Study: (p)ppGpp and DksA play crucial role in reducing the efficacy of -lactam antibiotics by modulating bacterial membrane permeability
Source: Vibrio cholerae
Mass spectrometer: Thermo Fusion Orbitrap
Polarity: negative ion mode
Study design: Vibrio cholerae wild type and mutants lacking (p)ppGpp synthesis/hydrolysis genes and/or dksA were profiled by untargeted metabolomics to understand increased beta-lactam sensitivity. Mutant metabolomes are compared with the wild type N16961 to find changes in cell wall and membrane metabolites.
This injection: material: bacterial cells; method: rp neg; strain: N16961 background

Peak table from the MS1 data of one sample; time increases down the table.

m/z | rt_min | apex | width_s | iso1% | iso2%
222.830 | 2.80 | 4.2e3 | 35 | - | -
304.914 | 2.80 | 3.7e3 | 19 | - | -
162.933 | 2.80 | 3.1e3 | 14 | - | -
143.108 | 2.80 | 3.0e3 | 9 | - | -
102.028 | 2.80 | 2.8e3 | 14 | - | -
325.906 | 2.80 | 2.7e3 | 9 | - | -
191.946 | 2.82 | 2.6e4 | 106 | - | -
209.949 | 2.82 | 9.1e3 | 80 | - | -
223.963 | 2.82 | 7.2e3 | 67 | - | -
207.976 | 2.82 | 6.5e3 | 173 | - | -
159.894 | 2.82 | 5.2e3 | 18 | - | -
404.131 | 2.82 | 3.4e3 | 7 | - | -
188.861 | 2.82 | 3.0e3 | 14 | - | -
228.905 | 2.85 | 5.7e3 | 34 | - | -
160.844 | 2.85 | 4.7e3 | 39 | - | -
173.118 | 2.85 | 3.6e3 | 14 | - | -
125.024 | 2.85 | 3.4e3 | 19 | - | -
112.023 | 2.85 | 2.4e3 | 21 | - | -
174.023 | 2.88 | 1.4e4 | 11 | - | -
242.011 | 2.88 | 1.1e4 | 9 | - | -
258.081 | 2.88 | 9.8e3 | 16 | - | -
201.906 | 2.88 | 6.8e3 | 78 | - | -
403.879 | 2.88 | 5.8e3 | 134 | - | -
385.868 | 2.88 | 3.6e3 | 23 | - | -
437.831 | 2.88 | 3.4e3 | 21 | - | -
335.886 | 2.88 | 2.9e3 | 9 | - | -
176.960 | 2.88 | 2.6e3 | 21 | - | -
321.050 | 2.91 | 1.8e4 | 19 | - | -
328.904 | 2.91 | 8.5e3 | 64 | - | -
196.944 | 2.91 | 6.3e3 | 23 | - | -
384.862 | 2.91 | 4.1e3 | 25 | - | -
259.001 | 2.91 | 4.0e3 | 21 | - | -
261.813 | 2.91 | 3.8e3 | 50 | - | -
136.894 | 2.91 | 3.7e3 | 9 | - | -
284.838 | 2.91 | 3.4e3 | 16 | - | -
311.852 | 2.91 | 2.5e3 | 19 | - | -
289.104 | 2.94 | 1.7e4 | 16 | - | -
103.040 | 2.94 | 1.6e4 | 101 | - | -
146.961 | 2.94 | 1.2e4 | 19 | - | -
279.060 | 2.94 | 5.5e3 | 12 | - | -
433.837 | 2.94 | 4.6e3 | 37 | - | -
102.019 | 2.97 | 3.0e4 | 466 | - | -
90.993 | 2.97 | 1.7e4 | 37 | - | -
201.038 | 2.97 | 8.4e3 | 7 | - | -
302.899 | 2.97 | 6.8e3 | 101 | - | -
199.887 | 2.97 | 6.0e3 | 134 | - | -
350.076 | 2.97 | 5.5e3 | 16 | - | -
278.853 | 2.97 | 4.0e3 | 46 | - | -
342.825 | 2.97 | 3.9e3 | 28 | - | -
177.845 | 2.97 | 3.3e3 | 28 | - | -
195.811 | 3.00 | 2.8e4 | 76 | - | -
199.805 | 3.00 | 2.2e4 | 44 | - | -
162.982 | 3.00 | 1.1e4 | 12 | - | -
253.861 | 3.00 | 6.2e3 | 7 | - | -
361.872 | 3.00 | 5.4e3 | 71 | - | -
231.944 | 3.00 | 5.3e3 | 73 | - | -
186.929 | 3.00 | 4.8e3 | 51 | - | -
118.992 | 3.00 | 4.7e3 | 7 | - | -
286.908 | 3.00 | 4.5e3 | 129 | - | -
191.931 | 3.00 | 4.4e3 | 62 | - | -
325.066 | 3.00 | 4.1e3 | 12 | - | -
246.965 | 3.00 | 3.4e3 | 34 | - | -
334.880 | 3.00 | 3.3e3 | 23 | - | -
324.846 | 3.00 | 3.3e3 | 12 | - | -
388.874 | 3.00 | 3.2e3 | 19 | - | -
300.903 | 3.00 | 2.9e3 | 21 | - | -
165.894 | 3.00 | 2.8e3 | 35 | - | -
165.929 | 3.00 | 2.5e3 | 23 | - | -
194.067 | 3.00 | 2.3e3 | 18 | - | -
252.997 | 3.03 | 1.5e4 | 11 | - | -
261.892 | 3.03 | 1.5e4 | 7 | - | -
275.919 | 3.03 | 1.1e4 | 166 | - | -
215.887 | 3.03 | 1.1e4 | 9 | - | -
281.950 | 3.03 | 1.0e4 | 9 | - | -
235.945 | 3.03 | 9.4e3 | 7 | - | -
251.864 | 3.03 | 9.1e3 | 7 | - | -
263.890 | 3.03 | 8.7e3 | 11 | - | -
217.884 | 3.03 | 7.3e3 | 9 | - | -
271.921 | 3.03 | 6.6e3 | 7 | - | -
313.872 | 3.03 | 6.4e3 | 11 | - | -
225.916 | 3.03 | 6.0e3 | 9 | - | -
311.875 | 3.03 | 4.8e3 | 9 | - | -
376.067 | 3.03 | 4.7e3 | 18 | - | -
208.937 | 3.03 | 4.4e3 | 18 | - | -
247.885 | 3.03 | 4.2e3 | 18 | - | -
269.907 | 3.03 | 3.7e3 | 35 | - | -
205.035 | 3.03 | 3.4e3 | 11 | - | -
237.898 | 3.03 | 2.7e3 | 21 | - | -
162.042 | 3.06 | 7.8e3 | 9 | - | -
211.915 | 3.06 | 5.7e3 | 30 | - | -
248.887 | 3.06 | 4.3e3 | 53 | - | -
225.927 | 3.06 | 4.3e3 | 55 | - | -
159.894 | 3.06 | 4.2e3 | 37 | - | -
253.955 | 3.06 | 3.6e3 | 7 | - | -
92.975 | 3.06 | 2.4e3 | 25 | - | -
633.127 | 3.09 | 1.6e4 | 25 | 27 | -
456.879 | 3.09 | 5.9e3 | 39 | - | -
655.109 | 3.09 | 5.8e3 | 9 | - | -
664.057 | 3.09 | 4.8e3 | 25 | - | -
391.888 | 3.09 | 4.6e3 | 62 | - | -
170.944 | 3.09 | 4.2e3 | 101 | - | -
169.087 | 3.12 | 3.9e3 | 53 | - | -
410.813 | 3.12 | 3.6e3 | 21 | - | -
90.992 | 3.15 | 1.1e4 | 12 | - | -
396.891 | 3.15 | 5.8e3 | 46 | - | -
157.863 | 3.15 | 5.3e3 | 71 | - | -
141.019 | 3.15 | 4.0e3 | 42 | - | -
209.004 | 3.15 | 3.9e3 | 34 | - | -
212.885 | 3.15 | 3.7e3 | 30 | - | -
343.906 | 3.15 | 3.6e3 | 34 | - | -
168.887 | 3.15 | 3.6e3 | 12 | - | -
126.020 | 3.15 | 3.5e3 | 23 | - | -
164.895 | 3.15 | 3.4e3 | 19 | - | -
218.049 | 3.18 | 9.2e3 | 7 | - | -
439.889 | 3.18 | 8.9e3 | 62 | - | -
181.917 | 3.18 | 4.8e3 | 57 | - | -
244.986 | 3.18 | 4.7e3 | 74 | - | -
507.876 | 3.18 | 4.6e3 | 62 | - | -
159.986 | 3.18 | 4.4e3 | 14 | - | -
161.876 | 3.18 | 4.2e3 | 53 | - | -
342.948 | 3.18 | 4.0e3 | 16 | - | -
174.887 | 3.18 | 4.0e3 | 25 | - | -
437.832 | 3.18 | 3.9e3 | 18 | - | -
155.071 | 3.18 | 3.9e3 | 32 | - | -
301.918 | 3.18 | 3.8e3 | 41 | - | -
128.878 | 3.18 | 3.6e3 | 19 | - | -
327.877 | 3.18 | 3.1e3 | 18 | - | -
250.921 | 3.18 | 3.1e3 | 23 | - | -
393.850 | 3.18 | 3.0e3 | 27 | - | -
287.906 | 3.18 | 2.2e3 | 12 | - | -
167.837 | 3.21 | 5.7e3 | 53 | - | -
232.915 | 3.21 | 5.6e3 | 94 | - | -
395.865 | 3.21 | 3.7e3 | 9 | - | -
139.004 | 3.21 | 3.0e3 | 19 | - | -
337.045 | 3.24 | 7.5e3 | 12 | - | -
311.100 | 3.24 | 6.1e3 | 16 | - | -
255.922 | 3.24 | 4.5e3 | 50 | - | -
223.902 | 3.24 | 4.1e3 | 27 | - | -
181.947 | 3.24 | 3.6e3 | 30 | - | -
179.842 | 3.24 | 3.3e3 | 16 | - | -
463.896 | 3.24 | 3.0e3 | 11 | - | -
127.015 | 3.27 | 1.6e4 | 14 | - | -
163.847 | 3.27 | 8.3e3 | 71 | - | -
421.884 | 3.27 | 6.8e3 | 81 | - | -
88.012 | 3.27 | 5.1e3 | 39 | - | -
257.919 | 3.27 | 4.7e3 | 42 | - | -
377.844 | 3.27 | 3.4e3 | 21 | - | -
207.919 | 3.30 | 2.0e4 | 175 | - | -
209.834 | 3.30 | 1.7e4 | 81 | - | -
443.866 | 3.30 | 1.0e4 | 67 | - | -
148.061 | 3.30 | 6.8e3 | 53 | - | -
369.844 | 3.30 | 4.6e3 | 104 | - | -
385.868 | 3.30 | 3.6e3 | 14 | - | -
199.098 | 3.30 | 3.5e3 | 46 | - | -
479.869 | 3.30 | 3.0e3 | 39 | - | -
475.837 | 3.30 | 2.9e3 | 27 | - | -
99.009 | 3.33 | 1.8e4 | 193 | - | -
365.884 | 3.33 | 7.8e3 | 34 | - | -
125.035 | 3.33 | 6.2e3 | 7 | - | -
237.908 | 3.33 | 5.4e3 | 58 | - | -
303.896 | 3.33 | 4.8e3 | 25 | - | -
437.849 | 3.33 | 4.3e3 | 46 | - | -
138.907 | 3.33 | 3.8e3 | 21 | - | -
173.118 | 3.33 | 3.7e3 | 39 | - | -
284.838 | 3.33 | 3.5e3 | 19 | - | -
334.880 | 3.33 | 2.5e3 | 19 | - | -
146.923 | 3.36 | 2.3e4 | 9 | - | -
307.891 | 3.36 | 1.7e4 | 170 | - | -
191.931 | 3.36 | 5.5e3 | 27 | - | -
363.893 | 3.36 | 3.9e3 | 28 | - | -
297.827 | 3.36 | 3.9e3 | 51 | - | -
201.802 | 3.36 | 3.9e3 | 42 | - | -
141.019 | 3.36 | 3.5e3 | 37 | - | -
123.020 | 3.36 | 2.6e3 | 27 | - | -
311.852 | 3.36 | 2.4e3 | 18 | - | -
234.856 | 3.39 | 5.5e3 | 71 | - | -
264.935 | 3.39 | 4.0e3 | 30 | - | -
240.929 | 3.39 | 3.8e3 | 21 | - | -
304.914 | 3.39 | 3.7e3 | 42 | - | -
620.054 | 3.39 | 3.3e3 | 27 | - | -
374.907 | 3.39 | 3.2e3 | 30 | - | -
165.894 | 3.39 | 3.2e3 | 9 | - | -
213.038 | 3.41 | 2.1e4 | 9 | - | -
213.873 | 3.41 | 4.8e3 | 81 | - | -
228.963 | 3.41 | 3.4e3 | 30 | - | -
281.854 | 3.41 | 3.3e3 | 21 | - | -
359.871 | 3.41 | 3.3e3 | 42 | - | -
193.816 | 3.41 | 2.7e3 | 11 | - | -
257.078 | 3.44 | 2.6e4 | 11 | - | -
159.879 | 3.44 | 6.8e3 | 74 | - | -
253.827 | 3.44 | 5.6e3 | 39 | - | -
324.881 | 3.44 | 5.6e3 | 80 | - | -
192.959 | 3.44 | 3.9e3 | 44 | - | -
387.115 | 3.44 | 2.8e3 | 7 | - | -
388.891 | 3.47 | 7.3e3 | 67 | - | -
365.889 | 3.47 | 6.1e3 | 30 | - | -
90.774 | 3.47 | 5.4e3 | 39 | - | -
560.793 | 3.47 | 3.8e3 | 25 | - | -
265.890 | 3.47 | 3.3e3 | 23 | - | -
574.760 | 3.47 | 3.1e3 | 19 | - | -
